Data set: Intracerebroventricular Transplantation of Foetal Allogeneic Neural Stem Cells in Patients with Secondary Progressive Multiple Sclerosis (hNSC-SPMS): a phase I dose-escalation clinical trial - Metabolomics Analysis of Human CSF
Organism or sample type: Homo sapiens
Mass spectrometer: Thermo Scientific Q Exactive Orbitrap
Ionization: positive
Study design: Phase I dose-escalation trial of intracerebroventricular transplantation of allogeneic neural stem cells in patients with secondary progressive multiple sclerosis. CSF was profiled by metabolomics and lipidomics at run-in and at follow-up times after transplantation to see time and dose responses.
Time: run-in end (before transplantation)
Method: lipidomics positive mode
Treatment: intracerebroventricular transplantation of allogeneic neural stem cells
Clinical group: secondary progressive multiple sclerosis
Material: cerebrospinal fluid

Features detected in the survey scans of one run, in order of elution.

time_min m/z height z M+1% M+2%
1.38 354.3111 5.4e4 - - -
1.38 390.2975 4.3e4 - - -
1.38 179.0763 4.3e4 - - -
1.38 361.1016 3.7e4 - - -
1.38 267.1715 3.1e4 - - -
1.38 319.0550 2.7e4 - - -
1.38 348.0387 2.6e4 - - -
1.40 301.1406 1.6e5 - - -
1.40 205.0858 9.0e4 - - -
1.40 228.2321 5.7e4 - - -
1.40 209.0809 5.7e4 - - -
1.40 146.1175 2.9e4 - - -
1.40 139.1229 2.5e4 - - -
1.40 146.1539 2.0e4 - - -
1.42 539.1286 9.4e4 - - -
1.42 350.3052 8.6e4 - - -
1.42 326.0934 8.1e4 - - -
1.42 279.2317 7.0e4 - - -
1.42 411.0098 4.0e4 - - -
1.42 200.9965 3.5e4 - - -
1.42 328.0905 2.8e4 - - -
1.44 399.2503 1.1e5 - - -
1.44 577.0839 8.6e4 - - -
1.44 334.3103 4.3e4 - - -
1.44 204.0901 4.1e4 - - -
1.44 485.2726 2.8e4 - - -
1.47 521.1179 2.4e5 1 37 -
1.47 561.1102 2.1e5 1 42 -
1.47 447.0989 1.6e5 1 32 -
1.47 487.0927 1.4e5 1 41 25
1.47 597.1806 1.3e5 - - -
1.47 522.3553 1.1e5 - - -
1.47 465.1096 7.3e4 - - -
1.47 274.2739 3.7e4 - - -
1.47 418.2218 3.0e4 - - -
1.47 593.1571 3.0e4 - - -
1.47 670.2415 2.6e4 - - -
1.47 596.2233 2.5e4 - - -
1.49 618.1007 1.9e5 - - -
1.49 385.2431 1.9e5 - - -
1.49 303.2526 1.7e5 - - -
1.49 403.2322 3.6e4 - - -
1.49 297.2423 2.8e4 - - -
1.51 376.3182 2.2e5 - - -
1.51 348.2890 8.8e4 - - -
1.51 297.2034 7.7e4 - - -
1.51 218.0700 5.6e4 - - -
1.53 357.2998 2.7e5 - - -
1.53 133.0126 2.1e5 - - -
1.53 412.3891 1.1e5 - - -
1.53 143.0551 9.5e4 - - -
1.53 632.1524 9.5e4 - - -
1.53 319.2992 9.1e4 - - -
1.53 366.3002 7.6e4 - - -
1.53 254.1277 4.9e4 - - -
1.53 284.2949 4.7e4 - - -
1.55 265.0894 2.9e5 - - -
1.55 545.1198 2.8e5 - - -
1.55 496.1700 2.3e5 - - -
1.55 266.0866 2.1e5 - - -
1.55 243.0709 2.1e5 - - -
1.55 265.0190 1.5e5 - - -
1.55 463.4076 1.3e5 - - -
1.55 296.5487 1.2e5 - - -
1.55 418.1244 1.1e5 - - -
1.55 547.1184 1.1e5 - - -
1.55 538.1982 1.1e5 - - -
1.55 268.0342 1.0e5 - - -
1.55 291.0558 1.0e5 - - -
1.55 222.7161 9.9e4 - - -
1.55 329.0354 9.3e4 - - -
1.55 247.0119 8.5e4 - - -
1.55 505.1769 8.5e4 - - -
1.55 193.0163 8.3e4 - - -
1.55 633.1515 8.2e4 - - -
1.55 377.1956 8.0e4 - - -
1.55 273.0447 7.2e4 - - -
1.55 526.4314 4.7e4 - - -
1.57 252.0347 2.8e5 - - -
1.57 153.0033 2.7e5 - - -
1.57 288.0785 2.5e5 - - -
1.57 177.1255 2.4e5 - - -
1.57 133.0134 2.3e5 - - -
1.57 194.0298 2.1e5 - - -
1.57 359.0629 2.0e5 - - -
1.57 125.1004 2.0e5 - - -
1.57 253.0160 1.9e5 - - -
1.57 270.0681 1.8e5 - - -
1.57 208.0397 1.8e5 - - -
1.57 253.9964 1.7e5 - - -
1.57 308.0255 1.7e5 - - -
1.57 254.0139 1.6e5 - - -
1.57 289.0758 1.6e5 - - -
1.57 271.0654 1.5e5 - - -
1.57 235.1177 1.5e5 - - -
1.57 272.0477 1.5e5 - - -
1.57 290.0584 1.4e5 - - -
1.57 134.6394 1.4e5 - - -
1.57 482.1362 1.3e5 - - -
1.57 286.0089 1.2e5 - - -
